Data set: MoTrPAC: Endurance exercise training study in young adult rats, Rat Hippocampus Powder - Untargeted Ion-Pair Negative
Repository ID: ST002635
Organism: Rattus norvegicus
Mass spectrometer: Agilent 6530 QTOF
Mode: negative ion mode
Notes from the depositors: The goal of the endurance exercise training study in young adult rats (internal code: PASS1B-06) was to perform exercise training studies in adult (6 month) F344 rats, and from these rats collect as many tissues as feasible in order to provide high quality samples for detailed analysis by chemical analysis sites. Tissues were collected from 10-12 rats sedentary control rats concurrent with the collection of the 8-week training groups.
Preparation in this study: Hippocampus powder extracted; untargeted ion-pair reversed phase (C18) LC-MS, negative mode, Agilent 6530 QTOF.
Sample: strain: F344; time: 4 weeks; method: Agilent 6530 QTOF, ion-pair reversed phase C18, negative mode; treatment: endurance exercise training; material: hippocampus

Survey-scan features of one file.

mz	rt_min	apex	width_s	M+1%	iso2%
866.938	6.77	2.4e3	9	-	-
1007.007	6.77	2.4e3	7	-	-
672.940	6.77	2.2e3	9	-	-
650.959	6.77	1.8e3	8	-	-
754.950	6.77	1.8e3	9	-	-
948.947	6.77	1.7e3	7	-	-
398.940	6.77	1.7e3	9	-	-
1136.934	6.77	1.7e3	7	-	-
768.962	6.77	1.5e3	7	-	-
626.035	6.77	1.5e3	7	-	-
380.985	6.77	1.4e3	8	-	-
1132.968	6.77	1.3e3	6	-	-
1158.916	6.77	1.2e3	8	-	-
656.974	6.78	4.4e3	9	-	-
386.985	6.78	3.6e3	8	-	-
752.994	6.78	3.2e3	8	-	-
1118.997	6.78	2.2e3	8	-	-
1044.965	6.78	2.2e3	8	-	-
350.978	6.78	2.1e3	11	-	-
341.005	6.78	1.6e3	8	-	-
678.957	6.78	1.6e3	9	-	-
485.010	6.78	1.5e3	5	-	-
570.279	6.78	1.5e3	7	-	-
664.993	6.78	1.4e3	8	-	-
592.935	6.78	1.3e3	5	-	-
964.917	6.78	1.2e3	7	-	-
1060.933	6.78	1.2e3	7	-	-
485.050	6.78	1.2e3	9	-	-
389.097	6.80	5.0e3	5	-	-
535.003	6.80	1.2e3	7	-	-
770.060	6.82	4.4e3	4	-	-
688.053	6.82	4.3e3	5	-	-
867.081	6.82	4.2e3	3	-	-
860.063	6.82	3.1e3	3	-	-
1054.057	6.82	2.8e3	3	-	-
620.028	6.82	1.9e3	6	-	-
635.996	6.82	1.8e3	5	-	-
965.056	6.82	1.8e3	5	-	-
178.883	6.82	1.1e3	6	-	-
1173.163	6.83	4.6e3	4	109	-
1023.129	6.83	4.6e3	3	-	-
841.093	6.83	4.5e3	4	31	55
1195.143	6.83	3.2e3	4	-	-
921.097	6.83	3.0e3	4	-	-
895.171	6.83	2.7e3	8	-	-
1121.104	6.83	2.7e3	4	-	-
534.010	6.83	2.5e3	4	-	-
1018.121	6.83	2.4e3	3	-	-
863.072	6.83	2.2e3	3	-	-
448.072	6.83	2.0e3	5	-	-
588.088	6.83	1.9e3	11	-	-
1035.090	6.83	1.9e3	6	-	-
1176.171	6.83	1.6e3	8	-	-
135.030	6.83	1.3e3	25	-	-
1182.177	6.83	1.2e3	4	-	-
434.055	6.83	1.1e3	6	-	-
1158.201	6.85	4.9e3	4	49	-
905.131	6.85	4.7e3	5	33	-
1114.237	6.85	4.7e3	7	59	35
749.086	6.85	3.9e3	10	35	-
1170.158	6.85	3.4e3	6	72	-
1130.203	6.85	3.3e3	6	-	-
580.122	6.85	2.6e3	7	-	-
1192.142	6.85	2.5e3	4	-	-
679.106	6.85	2.4e3	9	-	-
1084.167	6.85	2.3e3	9	-	-
508.101	6.85	2.2e3	11	-	-
1182.274	6.85	2.0e3	4	135	-
691.061	6.85	2.0e3	11	-	-
1103.748	6.85	1.8e3	5	-	-
1114.737	6.85	1.5e3	6	183	-
410.060	6.85	1.4e3	12	-	-
1132.199	6.85	1.4e3	7	101	-
1092.255	6.85	1.4e3	8	-	-
1148.177	6.85	1.4e3	5	-	-
324.087	6.85	1.3e3	12	-	-
693.057	6.85	1.2e3	11	-	-
986.189	6.87	4.7e3	9	41	-
1170.781	6.87	3.4e3	6	111	-
999.149	6.87	3.0e3	10	-	-
1181.773	6.87	2.9e3	4	95	-
667.081	6.87	2.1e3	8	-	-
739.040	6.87	1.8e3	9	50	-
386.002	6.87	1.7e3	7	-	-
735.058	6.87	1.6e3	8	-	-
1020.129	6.87	1.3e3	8	-	-
1094.257	6.87	1.2e3	5	-	-
755.102	6.88	4.4e3	11	-	-
1000.143	6.88	3.5e3	9	-	-
325.991	6.88	3.5e3	8	-	-
288.066	6.88	3.3e3	8	-	-
1084.776	6.88	3.1e3	6	136	-
1133.763	6.88	3.1e3	5	84	-
1145.253	6.88	1.8e3	7	-	-
1095.767	6.88	1.8e3	6	89	-
738.041	6.88	1.6e3	7	-	-
1190.252	6.88	1.6e3	8	107	-
1018.222	6.88	1.4e3	5	-	-
1122.773	6.90	4.9e3	6	77	-
1073.785	6.90	4.3e3	6	92	-
1040.202	6.90	4.2e3	7	46	-
143.047	6.90	4.1e3	8	-	-
1037.197	6.90	3.8e3	9	48	43
920.243	6.90	2.8e3	5	-	-
741.040	6.90	2.4e3	7	-	-
666.076	6.90	2.3e3	7	-	-
361.997	6.90	2.1e3	13	-	-
1092.754	6.90	2.0e3	5	88	-
129.021	6.90	1.8e3	5	-	-
1096.128	6.90	1.7e3	10	57	-
210.088	6.90	1.5e3	5	-	-
621.149	6.90	1.4e3	7	-	-
1191.756	6.90	1.1e3	6	-	-
254.079	6.92	2.9e3	8	-	-
128.036	6.92	2.7e3	7	-	-
1070.182	6.92	2.6e3	9	53	-
1151.759	6.92	2.3e3	5	-	-
845.109	6.92	2.1e3	6	-	-
1129.781	6.92	2.0e3	4	-	-
338.065	6.92	1.6e3	5	-	-
177.034	6.92	1.5e3	6	-	-
228.100	6.92	1.4e3	8	-	-
1175.193	6.92	1.4e3	7	-	-
1036.219	6.92	1.3e3	6	-	-
1098.181	6.93	3.7e3	7	52	37
941.131	6.93	3.0e3	8	43	-
1140.775	6.93	2.6e3	5	123	-
473.990	6.93	2.5e3	6	-	-
612.065	6.93	2.4e3	9	-	-
520.095	6.93	2.4e3	7	-	-
1054.220	6.93	2.3e3	5	-	-
1114.152	6.93	2.3e3	6	-	-
805.139	6.93	2.1e3	8	-	-
861.077	6.93	1.8e3	9	-	-
160.008	6.93	1.8e3	6	-	-
611.144	6.93	1.7e3	22	-	-
405.053	6.93	1.7e3	8	-	-
674.095	6.93	1.6e3	5	-	-
495.084	6.93	1.6e3	7	-	-
366.026	6.93	1.5e3	5	-	-
667.130	6.93	1.5e3	10	-	-
1112.137	6.93	1.5e3	5	-	-
609.133	6.93	1.2e3	11	-	-
988.187	6.93	1.2e3	9	-	-
767.069	6.93	1.1e3	4	-	-
730.113	6.95	3.8e3	12	-	-
1092.168	6.95	3.3e3	7	60	-
936.198	6.95	2.3e3	6	-	-
629.116	6.95	2.2e3	13	-	-
1132.120	6.95	2.2e3	8	51	49
1196.162	6.95	2.0e3	6	-	-
1059.178	6.95	2.0e3	10	-	-
1188.193	6.95	2.0e3	6	80	-
607.965	6.95	1.8e3	6	-	-
803.055	6.95	1.7e3	6	-	-
756.104	6.95	1.6e3	10	-	-
979.082	6.95	1.6e3	5	-	-
915.047	6.95	1.5e3	5	-	-
360.087	6.95	1.3e3	4	-	-
585.983	6.95	1.3e3	7	-	-
557.300	6.95	1.2e3	7	-	-
475.986	6.95	1.1e3	9	-	-
897.076	6.97	4.5e3	6	48	23
680.001	6.97	3.6e3	6	-	-
1015.087	6.97	3.4e3	6	-	-
785.084	6.97	3.0e3	7	37	-
1031.051	6.97	2.2e3	5	-	-
875.090	6.97	2.0e3	7	-	-
695.091	6.97	1.9e3	6	-	-
498.057	6.97	1.9e3	11	-	-
753.182	6.97	1.8e3	9	-	-
791.099	6.97	1.7e3	8	-	-
1009.066	6.97	1.7e3	4	-	-
316.097	6.97	1.6e3	7	-	-
889.080	6.97	1.6e3	7	-	-
939.025	6.97	1.5e3	7	-	-
1037.068	6.97	1.5e3	5	-	-
937.030	6.97	1.4e3	5	-	-
957.098	6.97	1.2e3	6	-	-
1129.023	6.97	1.1e3	6	-	-
553.993	6.97	1.1e3	7	-	-
757.096	6.97	1.1e3	10	-	-
804.048	6.97	1.1e3	8	-	-
568.010	6.98	5.0e3	8	22	-
903.091	6.98	4.5e3	6	39	-
1031.990	6.98	4.2e3	10	25	32
448.114	6.98	3.7e3	6	-	-
210.911	6.98	3.3e3	13	-	-
538.027	6.98	3.0e3	9	-	-
672.002	6.98	3.0e3	7	-	-
813.976	6.98	2.5e3	8	-	-
883.058	6.98	2.4e3	5	-	-
1001.068	6.98	2.2e3	8	-	-
608.136	6.98	2.1e3	12	-	-
719.957	6.98	1.6e3	7	-	-
919.056	6.98	1.6e3	5	-	-
865.161	6.98	1.5e3	7	-	-
995.053	6.98	1.4e3	7	-	-
864.082	6.98	1.4e3	6	-	-
1143.043	6.98	1.4e3	6	-	-
634.046	6.98	1.4e3	10	-	-
1113.063	6.98	1.4e3	4	-	-
880.013	6.98	1.2e3	7	-	-
807.063	6.98	1.1e3	5	-	-
650.016	6.98	1.1e3	7	-	-
687.968	6.98	1.1e3	6	-	-
446.098	7.00	4.8e3	7	-	-
244.961	7.00	3.7e3	9	-	-
356.952	7.00	2.9e3	5	-	-
589.992	7.00	2.8e3	7	-	-
805.981	7.00	2.7e3	7	-	-
819.995	7.00	2.7e3	7	-	-
558.079	7.00	2.5e3	10	-	-
596.010	7.00	2.1e3	7	-	-
933.939	7.00	2.1e3	6	-	-
708.002	7.00	2.0e3	7	-	-
288.121	7.00	2.0e3	6	-	-
947.952	7.00	1.8e3	6	-	-
746.041	7.00	1.6e3	7	-	-
799.961	7.00	1.6e3	5	-	-
723.968	7.00	1.5e3	6	-	-
835.959	7.00	1.5e3	6	-	-
730.876	7.00	1.4e3	5	-	-
841.976	7.00	1.4e3	6	-	-
1067.911	7.00	1.3e3	4	-	-
524.868	7.00	1.3e3	6	-	-
342.935	7.00	1.1e3	7	-	-
470.895	7.00	1.1e3	7	-	-
110.986	7.02	3.8e3	13	-	-
378.935	7.02	3.4e3	7	-	-
490.929	7.02	3.2e3	6	-	-
701.986	7.02	2.5e3	6	-	-
618.885	7.02	2.4e3	5	-	-
484.912	7.02	2.4e3	6	-	-
512.911	7.02	2.0e3	9	-	-
596.902	7.02	1.7e3	6	-	-
506.894	7.02	1.6e3	10	-	-
953.974	7.02	1.4e3	6	-	-
416.974	7.02	1.4e3	8	-	-
304.981	7.02	1.4e3	8	-	-
602.932	7.02	1.3e3	5	-	-
752.859	7.02	1.3e3	5	-	-
608.961	7.02	1.1e3	7	-	-
560.010	7.03	2.3e3	11	-	-
222.978	7.03	2.0e3	10	-	-
476.914	7.03	1.8e3	8	-	-
610.891	7.03	1.4e3	8	-	-
957.970	7.03	1.2e3	10	-	-
640.872	7.03	1.1e3	5	-	-
692.057	7.03	1.1e3	9	-	-
624.909	7.05	1.7e3	7	-	-
498.889	7.05	1.5e3	6	-	-
350.109	7.05	1.2e3	7	-	-
474.980	7.07	1.9e3	10	-	-
550.113	7.07	1.5e3	8	-	-
364.919	7.07	1.4e3	7	-	-
362.987	7.08	2.3e3	6	-	-
496.962	7.08	2.0e3	7	-	-
956.975	7.10	1.1e3	29	-	-
672.260	7.12	2.1e3	7	-	-
243.028	7.12	2.0e3	8	-	-
423.002	7.12	1.7e3	7	-	-
505.001	7.12	1.2e3	6	-	-
347.103	7.13	3.7e3	7	19	-
372.959	7.13	1.3e3	5	-	-
1042.051	7.13	1.1e3	8	-	-
229.012	7.15	4.8e3	15	-	-
1010.211	7.15	4.2e3	5	51	-
914.101	7.15	2.8e3	7	-	-
818.056	7.15	2.6e3	6	-	-
894.050	7.15	2.6e3	5	-	-
856.101	7.15	1.9e3	11	-	-
928.120	7.15	1.7e3	4	-	-
812.042	7.15	1.7e3	9	-	-
991.166	7.15	1.7e3	5	-	-
985.139	7.15	1.6e3	5	-	-
930.057	7.15	1.6e3	6	-	-
809.154	7.15	1.5e3	10	-	-
146.046	7.15	1.4e3	13	-	-
864.123	7.15	1.3e3	10	-	-
916.039	7.15	1.3e3	11	-	-
900.055	7.15	1.1e3	10	-	-
963.156	7.17	5.0e3	8	45	14
328.937	7.17	2.8e3	6	-	-
578.027	7.17	2.1e3	10	-	-
955.116	7.17	2.0e3	8	-	-
652.047	7.17	2.0e3	5	-	-
700.076	7.18	2.0e3	10	-	-
563.039	7.18	1.9e3	10	-	-
300.047	7.18	1.3e3	11	-	-
951.606	7.18	1.3e3	6	-	-
983.159	7.18	1.2e3	8	-	-
468.130	7.20	4.0e3	9	-	-
832.106	7.20	1.5e3	8	-	-
655.995	7.20	1.3e3	10	-	-
1131.236	7.20	1.3e3	8	-	-
800.024	7.20	1.2e3	11	-	-
601.078	7.22	4.8e3	7	39	-
1012.630	7.22	3.6e3	7	78	-
612.069	7.22	3.0e3	7	51	-
802.033	7.22	2.0e3	12	-	-
943.623	7.22	1.9e3	6	-	-
1015.637	7.23	4.7e3	9	85	-
638.024	7.23	3.8e3	11	26	-
954.614	7.23	3.3e3	8	39	-
982.151	7.23	2.6e3	9	-	-
820.091	7.23	2.3e3	10	40	-
826.107	7.23	1.6e3	11	-	-
408.013	7.23	1.3e3	9	-	-
971.187	7.23	1.3e3	9	-	-
660.011	7.23	1.1e3	9	-	-
673.090	7.23	1.1e3	9	-	-
576.030	7.25	4.2e3	10	28	-
1064.627	7.25	2.4e3	9	87	-
952.141	7.25	1.6e3	4	-	-
804.045	7.25	1.5e3	11	-	-
766.089	7.25	1.4e3	10	-	-
1023.622	7.25	1.4e3	8	80	-
699.080	7.25	1.4e3	10	-	-
319.043	7.25	1.4e3	9	-	-
842.073	7.25	1.3e3	10	-	-
1114.119	7.25	1.2e3	7	-	-
902.091	7.25	1.1e3	9	-	-
805.039	7.25	1.1e3	10	-	-
730.086	7.25	1.1e3	10	-	-
726.042	7.26	2.9e3	6	54	-
603.049	7.26	1.7e3	10	-	-
880.032	7.26	1.6e3	12	-	-
726.098	7.28	2.9e3	11	33	-
508.108	7.28	2.4e3	6	-	-
1029.117	7.28	2.4e3	7	45	-
119.948	7.28	1.8e3	16	-	-
196.028	7.28	1.3e3	8	-	-
674.335	7.28	1.1e3	5	-	-
823.626	7.28	1.1e3	4	-	-
944.114	7.30	4.7e3	6	53	-
259.023	7.30	3.9e3	11	-	-
1127.092	7.30	2.6e3	6	55	-
1105.110	7.30	2.6e3	6	43	-
1023.101	7.30	2.3e3	6	-	-
966.098	7.30	1.3e3	15	-	-
612.079	7.30	1.2e3	7	-	-
404.048	7.31	4.0e3	9	-	-
420.018	7.31	1.7e3	10	-	-
1064.069	7.31	1.5e3	9	-	-
429.010	7.31	1.5e3	11	-	-
442.005	7.31	1.3e3	11	-	-
604.057	7.33	4.3e3	9	-	-
344.026	7.33	2.2e3	9	-	-
566.107	7.33	1.6e3	8	-	-
1092.109	7.33	1.4e3	5	-	-
689.056	7.33	1.2e3	5	-	-
480.035	7.33	1.1e3	10	-	-
667.078	7.35	3.2e3	7	30	-
519.049	7.35	2.7e3	10	-	-
927.108	7.35	2.0e3	5	-	-
990.128	7.35	1.5e3	7	-	-
968.147	7.35	1.5e3	4	-	-
765.051	7.35	1.5e3	7	-	-
523.997	7.35	1.4e3	8	-	-
519.053	7.36	3.1e3	11	-	-
426.030	7.36	2.9e3	11	-	-
502.017	7.36	2.3e3	10	-	-
407.022	7.36	1.9e3	11	-	-
508.032	7.36	1.9e3	11	-	-
629.130	7.36	1.4e3	11	-	-
200.957	7.36	1.2e3	12	-	-
584.016	7.36	1.1e3	10	-	-
381.009	7.38	2.8e3	17	-	-
480.986	7.38	1.8e3	8	-	-
949.091	7.38	1.6e3	8	-	-
282.957	7.38	1.5e3	11	-	-
445.008	7.38	1.4e3	8	-	-
421.970	7.38	1.4e3	12	-	-
724.014	7.38	1.3e3	8	-	-
602.999	7.38	1.2e3	14	-	-
651.109	7.38	1.2e3	8	-	-
217.004	7.40	2.2e3	15	-	-
276.942	7.40	1.2e3	11	-	-
516.953	7.40	1.1e3	15	-	-
341.023	7.40	1.1e3	8	-	-
505.001	7.41	3.3e3	13	17	-
587.003	7.41	2.3e3	11	-	-
498.984	7.41	1.8e3	16	-	-
556.969	7.41	1.8e3	4	-	-
527.012	7.41	1.6e3	9	-	-
598.956	7.41	1.2e3	23	-	-
662.990	7.41	1.1e3	5	-	-
700.117	7.43	1.9e3	7	-	-
1037.934	7.43	1.6e3	35	35	-
173.010	7.43	1.4e3	11	-	-
542.980	7.43	1.2e3	13	-	-
438.996	7.43	1.1e3	11	-	-
115.921	7.45	1.5e3	14	-	-
116.929	7.46	4.4e3	28	-	-
608.994	7.46	1.1e3	14	-	-
187.982	7.48	2.5e3	8	-	-
552.063	7.48	1.8e3	13	-	-
103.004	7.50	2.1e3	7	-	-
355.006	7.50	1.5e3	5	-	-
